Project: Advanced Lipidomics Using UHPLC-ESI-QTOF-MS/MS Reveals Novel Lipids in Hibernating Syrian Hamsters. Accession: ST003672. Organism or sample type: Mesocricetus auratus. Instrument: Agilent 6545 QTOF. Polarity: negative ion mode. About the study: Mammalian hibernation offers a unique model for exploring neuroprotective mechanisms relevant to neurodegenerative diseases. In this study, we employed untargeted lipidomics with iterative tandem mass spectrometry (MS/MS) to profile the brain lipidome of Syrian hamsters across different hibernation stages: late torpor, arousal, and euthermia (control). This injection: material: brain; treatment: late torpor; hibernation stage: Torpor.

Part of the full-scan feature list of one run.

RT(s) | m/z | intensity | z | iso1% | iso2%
939 | 997.012 | 2.2e3 | - | - | -
939 | 976.927 | 1.0e3 | 1 | 71 | -
939 | 1020.957 | 9.6e2 | 1 | 93 | -
940 | 801.008 | 6.8e2 | - | - | -
942 | 282.951 | 7.5e2 | - | - | -
943 | 446.962 | 8.3e2 | - | - | -
943 | 255.197 | 7.2e2 | - | - | -
943 | 451.329 | 6.6e2 | - | - | -
943 | 442.036 | 8.0e2 | - | - | -
944 | 313.237 | 7.8e2 | - | - | -
944 | 842.975 | 6.7e2 | - | - | -
946 | 305.055 | 1.1e3 | - | - | -
946 | 482.319 | 1.1e3 | - | - | -
947 | 605.023 | 1.5e3 | - | - | -
947 | 786.991 | 9.1e2 | - | - | -
947 | 936.998 | 7.5e2 | - | - | -
947 | 828.979 | 9.7e2 | - | - | -
948 | 788.962 | 6.7e2 | - | - | -
948 | 512.987 | 6.6e2 | - | - | -
948 | 327.182 | 1.3e3 | - | - | -
948 | 307.996 | 7.3e2 | - | - | -
949 | 341.268 | 9.3e2 | - | - | -
949 | 118.040 | 7.0e2 | - | - | -
949 | 830.960 | 6.9e2 | - | - | -
950 | 444.983 | 1.9e3 | - | - | -
951 | 647.027 | 3.2e3 | - | - | -
953 | 509.457 | 6.8e2 | - | - | -
954 | 482.297 | 8.1e2 | - | - | -
954 | 842.961 | 7.9e2 | - | - | -
954 | 398.334 | 7.2e2 | - | - | -
954 | 128.035 | 7.1e2 | - | - | -
954 | 854.993 | 6.7e2 | - | - | -
954 | 489.189 | 1.0e3 | - | - | -
954 | 567.005 | 8.0e2 | - | - | -
955 | 731.005 | 6.9e2 | - | - | -
955 | 325.149 | 7.8e2 | - | - | -
956 | 633.018 | 2.6e3 | - | - | -
956 | 337.203 | 1.2e3 | - | - | -
957 | 693.278 | 7.8e2 | - | - | -
957 | 418.325 | 7.5e2 | - | - | -
957 | 801.008 | 7.0e2 | - | - | -
958 | 221.153 | 9.4e2 | - | - | -
958 | 137.024 | 6.7e2 | - | - | -
959 | 321.210 | 7.3e2 | - | - | -
960 | 241.179 | 7.7e2 | - | - | -
960 | 788.966 | 7.1e2 | - | - | -
961 | 225.993 | 7.4e2 | - | - | -
962 | 692.968 | 1.5e3 | - | - | -
962 | 194.081 | 9.1e2 | - | - | -
962 | 445.252 | 6.9e2 | - | - | -
962 | 567.011 | 6.8e2 | - | - | -
963 | 815.988 | 7.7e2 | - | - | -
963 | 858.952 | 7.0e2 | - | - | -
963 | 181.991 | 6.9e2 | - | - | -
963 | 139.005 | 7.8e2 | - | - | -
964 | 677.996 | 8.1e2 | - | - | -
964 | 145.049 | 7.9e2 | - | - | -
964 | 200.947 | 6.6e2 | - | - | -
964 | 843.975 | 6.5e2 | - | - | -
964 | 955.970 | 1.3e3 | - | - | -
964 | 288.994 | 7.5e2 | - | - | -
964 | 213.149 | 7.1e2 | - | - | -
965 | 715.019 | 1.6e3 | 1 | 29 | -
965 | 900.943 | 1.2e3 | - | - | -
965 | 676.995 | 7.3e2 | - | - | -
965 | 388.997 | 7.0e2 | - | - | -
965 | 552.030 | 7.4e2 | - | - | -
965 | 566.996 | 7.4e2 | - | - | -
966 | 870.966 | 6.8e2 | - | - | -
966 | 687.042 | 8.4e2 | - | - | -
967 | 110.975 | 7.1e2 | - | - | -
967 | 1019.956 | 9.5e2 | - | - | -
967 | 693.971 | 8.9e2 | - | - | -
967 | 776.956 | 7.1e2 | - | - | -
969 | 832.930 | 6.9e2 | - | - | -
969 | 664.971 | 6.6e2 | - | - | -
969 | 117.018 | 7.8e2 | - | - | -
970 | 774.969 | 2.1e3 | - | - | -
970 | 102.931 | 2.1e3 | - | - | -
970 | 591.023 | 7.5e2 | - | - | -
970 | 790.947 | 7.4e2 | - | - | -
970 | 201.112 | 7.0e2 | - | - | -
970 | 404.970 | 8.8e2 | - | - | -
970 | 636.007 | 6.5e2 | - | - | -
971 | 446.964 | 1.1e3 | - | - | -
972 | 298.245 | 6.8e2 | - | - | -
974 | 896.985 | 1.3e3 | - | - | -
974 | 482.319 | 1.1e3 | - | - | -
974 | 465.466 | 7.1e2 | - | - | -
975 | 305.056 | 9.5e2 | - | - | -
975 | 446.970 | 6.8e2 | - | - | -
975 | 118.991 | 6.5e2 | - | - | -
975 | 118.040 | 8.4e2 | - | - | -
976 | 441.032 | 4.3e3 | - | - | -
977 | 200.946 | 8.4e2 | - | - | -
977 | 731.009 | 7.4e2 | - | - | -
979 | 482.297 | 7.8e2 | - | - | -
979 | 239.127 | 7.6e2 | - | - | -
980 | 687.028 | 8.2e2 | - | - | -
980 | 788.966 | 6.8e2 | - | - | -
